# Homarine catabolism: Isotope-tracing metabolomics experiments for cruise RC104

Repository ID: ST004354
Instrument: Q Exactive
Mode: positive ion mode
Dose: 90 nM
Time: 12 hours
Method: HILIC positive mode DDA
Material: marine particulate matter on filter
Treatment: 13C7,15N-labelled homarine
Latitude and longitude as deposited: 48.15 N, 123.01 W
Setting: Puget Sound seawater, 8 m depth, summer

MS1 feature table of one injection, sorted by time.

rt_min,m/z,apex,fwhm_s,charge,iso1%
5.33,216.0201,9.7e3,49,-,-
5.33,191.1640,7.0e3,165,-,-
5.36,277.9217,2.2e4,58,-,-
5.36,217.1066,7.0e3,26,-,-
5.41,123.9408,2.8e4,70,-,-
5.43,259.1650,2.2e4,45,-,-
5.43,116.1072,1.7e4,30,-,-
5.46,209.1032,9.0e3,15,-,-
5.46,420.3314,8.0e3,125,-,-
5.46,203.1066,6.8e3,28,-,-
5.48,230.0591,8.1e3,24,-,-
5.48,184.0028,7.1e3,46,-,-
5.50,256.0925,8.5e3,48,-,-
5.55,143.0716,2.0e4,7,-,-
5.58,278.2111,8.9e3,159,-,-
5.60,293.8955,1.2e4,58,-,-
5.60,304.2842,7.0e3,178,-,-
5.65,208.9182,1.5e4,60,-,-
5.65,196.0825,1.1e4,13,-,-
5.65,324.0735,7.0e3,7,-,-
5.65,273.1264,6.8e3,13,-,-
5.65,537.1654,6.8e3,10,-,-
5.67,143.0814,1.9e4,33,-,-
5.67,708.5106,1.0e4,36,-,-
5.67,82.8654,7.4e3,27,-,-
5.67,186.2215,7.1e3,46,-,-
5.67,83.2570,6.8e3,35,-,-
5.67,316.2843,6.7e3,162,-,-
5.70,139.0518,1.9e4,10,-,-
5.70,404.0317,1.6e4,76,-,-
5.70,362.8991,1.0e4,47,-,-
5.72,212.1432,4.4e4,289,-,-
5.74,200.0487,3.9e4,34,-,-
5.74,420.0054,6.9e3,6,-,-
5.74,67.0297,6.9e3,21,-,-
5.76,215.0889,1.1e4,96,-,-
5.76,138.0247,7.9e3,15,-,-
5.76,245.0952,7.6e3,148,-,-
5.76,211.1691,7.1e3,163,-,-
5.79,126.0775,9.7e3,17,-,-
5.79,385.3614,7.4e3,64,-,-
5.79,427.1078,7.3e3,50,-,-
5.79,335.0280,7.3e3,21,-,-
5.81,301.9856,1.4e4,12,-,-
5.81,146.1075,1.1e4,17,-,-
5.81,304.2480,8.0e3,12,-,-
5.84,428.2750,1.1e4,36,-,-
5.84,147.9589,7.1e3,11,-,-
5.86,285.1998,2.4e4,197,-,-
5.86,176.0351,2.1e4,23,-,-
5.86,65.0267,1.2e4,27,-,-
5.86,400.2437,1.1e4,162,-,-
5.86,171.0797,1.1e4,20,-,-
5.86,63.0641,6.8e3,28,-,-
5.88,84.0579,3.9e4,23,-,-
5.88,196.0828,1.6e4,19,-,-
5.88,199.1803,1.3e4,191,-,-
5.88,93.0344,7.9e3,117,-,-
5.88,82.0486,7.2e3,13,-,-
5.90,384.4025,1.7e4,51,-,-
5.90,220.1177,1.2e4,23,-,-
5.90,493.3265,1.2e4,16,-,-
5.90,110.0715,1.1e4,86,-,-
5.90,174.1363,9.1e3,15,-,-
5.90,306.1809,8.8e3,63,-,-
5.90,247.8843,8.1e3,5,-,-
5.90,124.1032,7.4e3,12,-,-
5.90,68.0501,7.3e3,104,-,-
5.93,189.0982,1.5e4,20,-,-
5.93,167.0895,9.4e3,12,-,-
5.93,217.1067,8.9e3,22,-,-
5.93,156.0489,8.0e3,18,-,-
5.93,96.0642,7.9e3,22,-,-
5.93,123.6533,7.4e3,7,-,-
5.93,371.3628,7.2e3,63,-,-
5.95,216.0962,1.3e4,125,-,-
5.95,186.1851,1.1e4,32,-,-
5.95,475.2967,1.0e4,58,-,-
5.95,108.0685,9.2e3,14,-,-
5.95,258.2789,9.1e3,26,-,-
5.97,146.1681,3.0e4,9,-,-
5.97,60.0580,1.3e4,22,-,-
5.97,240.2319,8.6e3,73,-,-
5.99,146.0435,2.0e4,33,-,-
5.99,215.0886,1.9e4,21,-,-
5.99,138.0853,1.8e4,10,-,-
5.99,158.1651,1.5e4,20,-,-
5.99,172.1694,1.1e4,13,-,-
5.99,334.3101,9.2e3,32,-,-
6.01,240.1421,3.4e4,185,-,-
6.01,146.5326,3.3e4,12,-,-
6.01,358.2331,1.9e4,5,-,-
6.01,157.1699,1.7e4,13,-,-
6.01,176.1433,1.2e4,17,-,-
6.03,148.9933,3.3e4,76,-,-
6.03,91.0421,1.9e4,22,-,-
6.03,98.0716,1.7e4,54,-,-
6.03,73.0767,1.5e4,17,-,-
6.03,141.1383,9.3e3,29,-,-
6.03,109.0763,8.4e3,40,-,-
6.06,138.0843,3.1e4,12,-,-
6.06,319.0543,2.8e4,84,-,-
6.06,146.0973,2.2e4,17,-,-
6.06,202.1218,2.2e4,22,-,-
6.06,273.2533,1.9e4,30,-,-
6.06,60.0581,1.8e4,18,-,-
6.06,436.3416,1.5e4,21,-,-
6.06,165.1385,1.5e4,21,-,-
6.06,313.1754,1.4e4,66,-,-
6.06,99.0823,1.4e4,31,-,-
6.06,220.1694,1.4e4,28,-,-
6.06,145.9853,1.3e4,15,-,-
6.06,192.1746,1.3e4,75,-,-
6.06,244.1904,1.1e4,10,-,-
6.06,294.2060,1.0e4,37,-,-
6.08,146.5328,4.3e4,19,-,-
6.08,146.1075,4.1e4,21,-,-
6.08,140.0551,4.0e4,25,-,-
6.08,137.6361,3.9e4,17,-,-
6.08,340.2671,3.8e4,274,-,-
6.08,93.0577,2.5e4,20,-,-
6.08,78.0343,1.8e4,12,-,-
6.08,536.1650,1.8e4,45,-,-
6.08,151.0963,1.5e4,35,-,-
6.08,324.2164,1.4e4,24,-,-
6.08,123.6344,1.0e4,8,-,-
6.10,96.0448,4.2e4,20,-,-
6.10,160.0368,2.7e4,23,-,-
6.10,138.0243,2.2e4,9,-,-
6.10,146.0524,1.8e4,12,-,-
6.10,124.0709,1.8e4,25,-,-
6.10,138.0341,1.7e4,12,-,-
6.10,332.1850,1.6e4,28,-,-
6.10,355.3678,1.5e4,94,-,-
6.10,124.0773,1.5e4,22,-,-
6.10,288.2893,1.3e4,47,-,-
6.10,85.0559,1.3e4,12,-,-
6.12,196.0038,2.3e4,20,-,-
6.12,168.0253,2.1e4,28,-,-
6.12,98.0968,1.7e4,27,-,-
6.12,166.0497,1.5e4,6,-,-
6.12,371.3264,1.5e4,71,-,-
6.12,259.1689,1.0e4,38,-,-
6.14,102.0585,3.9e4,25,-,-
6.14,84.0481,2.5e4,18,-,-
6.14,100.0748,2.4e4,22,-,-
6.14,211.1076,2.0e4,52,-,-
6.14,229.1990,1.9e4,25,-,-
6.14,95.0555,1.5e4,26,-,-
6.14,213.0945,1.2e4,43,-,-
6.14,120.9724,1.0e4,9,-,-
6.16,147.0795,4.3e4,22,-,-
6.16,306.1807,1.4e4,22,-,-
6.16,124.0951,1.3e4,28,-,-
6.18,146.1084,3.0e4,15,-,-
6.18,94.5459,2.8e4,17,-,-
6.18,145.9826,2.3e4,25,-,-
6.18,99.0759,2.0e4,21,-,-
6.18,520.3546,1.2e4,164,-,-
6.21,138.4753,4.2e4,16,-,-
6.21,138.0251,3.2e4,21,-,-
6.21,146.1171,2.0e4,22,-,-
6.21,286.2121,1.8e4,29,-,-
6.21,175.0252,1.7e4,10,-,-
6.21,176.1433,9.6e3,35,-,-
6.23,84.0579,3.7e4,18,-,-
6.23,60.0451,2.0e4,25,-,-
6.23,135.1016,1.5e4,37,-,-
6.23,177.0545,1.5e4,33,-,-
6.23,145.1046,1.3e4,9,-,-
6.23,202.1281,1.2e4,17,-,-
6.23,304.2842,1.2e4,13,-,-
6.25,162.0759,3.3e4,34,-,-
6.25,158.1174,2.5e4,36,-,-
6.25,315.3002,1.9e4,53,-,-
6.25,290.2686,1.8e4,140,-,-
6.25,73.0767,1.8e4,19,-,-
6.25,392.2871,1.4e4,36,-,-
6.25,436.3416,1.2e4,33,-,-
6.25,275.1751,1.2e4,43,-,-
6.27,145.9105,1.9e4,14,-,-
6.27,145.9846,1.8e4,13,-,-
6.27,137.9035,1.5e4,12,-,-
6.27,316.1880,1.4e4,26,-,-
6.27,294.2062,1.2e4,8,-,-
6.27,65.0267,1.1e4,22,-,-
6.29,68.0501,7.8e3,28,-,-
6.32,172.1523,1.1e4,13,-,-
6.32,121.0721,1.1e4,11,-,-
6.32,244.1905,1.0e4,26,-,-
6.32,197.1283,9.5e3,57,-,-
6.32,193.0946,8.8e3,34,-,-
6.32,708.5108,8.5e3,38,-,-
6.32,155.1178,8.2e3,48,-,-
6.34,244.2633,1.6e4,173,-,-
6.34,138.0251,1.4e4,19,-,-
6.34,110.0603,1.2e4,23,-,-
6.34,73.0654,9.5e3,34,-,-
6.34,268.1539,7.2e3,17,-,-
6.36,400.2438,1.1e4,26,-,-
